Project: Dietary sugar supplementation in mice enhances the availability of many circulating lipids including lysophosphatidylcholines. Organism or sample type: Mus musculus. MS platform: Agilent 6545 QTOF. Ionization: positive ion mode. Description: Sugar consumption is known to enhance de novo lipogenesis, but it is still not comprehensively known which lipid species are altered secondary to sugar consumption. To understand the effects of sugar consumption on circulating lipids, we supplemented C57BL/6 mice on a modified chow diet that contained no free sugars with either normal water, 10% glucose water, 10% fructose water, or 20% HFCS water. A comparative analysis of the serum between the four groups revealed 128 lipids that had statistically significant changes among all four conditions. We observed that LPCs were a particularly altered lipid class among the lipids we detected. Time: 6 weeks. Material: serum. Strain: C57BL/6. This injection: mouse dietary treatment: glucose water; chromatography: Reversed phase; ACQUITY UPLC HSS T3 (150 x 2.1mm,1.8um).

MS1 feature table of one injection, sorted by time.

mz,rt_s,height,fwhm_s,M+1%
892.5,830,3.3e2,14,-
704.5,831,3.8e2,11,-
484.4,831,3.4e2,16,-
352.4,832,4.7e2,6,-
434.8,834,2.7e2,6,-
936.6,836,3.0e2,5,-
513.4,840,3.7e2,4,-
864.5,840,2.8e2,4,-
760.5,842,3.8e2,4,-
284.3,843,4.0e2,18,-
366.4,846,2.8e2,4,-
675.5,849,4.3e2,6,-
892.5,849,3.3e2,5,-
660.8,850,3.3e2,5,-
828.6,851,1.7e3,5,64
484.4,851,3.2e2,5,-
704.5,851,3.2e2,3,-
806.5,851,1.6e3,5,54
842.6,851,6.3e2,6,69
219.2,852,1.3e3,5,19
283.3,852,8.8e2,33,-
572.9,853,3.9e2,15,-
484.4,859,3.0e2,7,-
892.5,859,3.1e2,3,-
823.6,860,4.6e2,4,-
224.9,861,3.0e2,3,-
660.8,861,4.1e2,27,-
778.5,862,4.6e2,6,-
848.5,862,3.4e2,12,-
682.8,862,3.3e2,9,-
513.4,863,4.9e2,6,-
286.9,863,4.7e2,83,-
704.5,863,3.2e2,4,-
740.5,864,3.4e2,2,-
723.5,866,6.1e2,6,-
936.6,866,2.6e2,4,-
702.6,867,1.1e3,7,31
682.8,869,3.6e2,5,-
425.3,871,3.8e2,3,-
751.6,874,1.0e3,6,40
824.6,874,4.1e2,14,-
572.9,874,3.6e2,8,-
826.5,875,5.5e2,9,61
283.3,876,7.2e2,11,-
572.4,877,4.3e2,43,-
776.2,878,4.2e2,4,-
854.6,879,1.7e3,7,52
716.4,879,3.8e2,37,-
554.4,880,6.2e2,4,-
484.4,880,4.4e2,26,-
616.5,880,3.9e2,28,-
224.9,880,3.6e2,16,-
264.9,881,1.2e3,198,-
284.3,881,3.9e2,53,-
805.6,883,9.7e2,4,-
283.3,883,7.2e2,8,-
557.4,883,4.9e2,5,-
501.4,883,1.1e3,5,37
191.1,883,7.4e2,7,-
704.5,884,3.8e2,23,-
608.5,884,6.7e2,5,-
621.5,885,6.8e2,5,-
563.4,885,5.2e2,6,-
903.5,885,7.4e2,7,52
760.5,885,4.5e2,106,-
754.5,885,3.0e2,5,-
859.5,886,1.4e3,6,63
1057.5,886,3.0e2,3,-
1079.5,886,4.2e2,5,-
622.6,887,3.8e2,8,-
672.4,887,3.5e2,5,-
1101.4,888,3.6e2,5,-
652.5,888,1.0e3,5,-
283.3,888,9.5e2,2,-
892.5,888,3.9e2,30,-
621.6,889,6.2e2,7,-
440.4,889,3.2e2,8,-
638.4,889,1.5e3,5,50
701.7,889,9.1e2,6,46
551.3,889,3.9e2,4,-
705.7,890,1.6e3,4,51
362.3,890,1.2e3,5,25
388.4,890,1.1e3,4,-
378.3,890,3.6e2,2,-
727.7,890,3.1e2,2,-
283.3,892,9.0e2,9,-
638.8,892,3.3e2,6,-
594.8,892,4.0e2,5,-
731.5,894,3.1e2,6,-
830.6,895,1.7e3,12,-
852.6,895,6.4e2,9,56
857.5,895,5.8e2,6,-
445.4,895,4.9e2,7,-
832.6,895,4.5e2,7,-
575.5,896,6.2e2,6,-
835.5,896,3.0e2,2,-
469.4,897,1.1e3,7,40
625.5,897,7.5e2,7,-
802.5,897,3.5e2,5,-
536.5,897,1.5e3,6,38
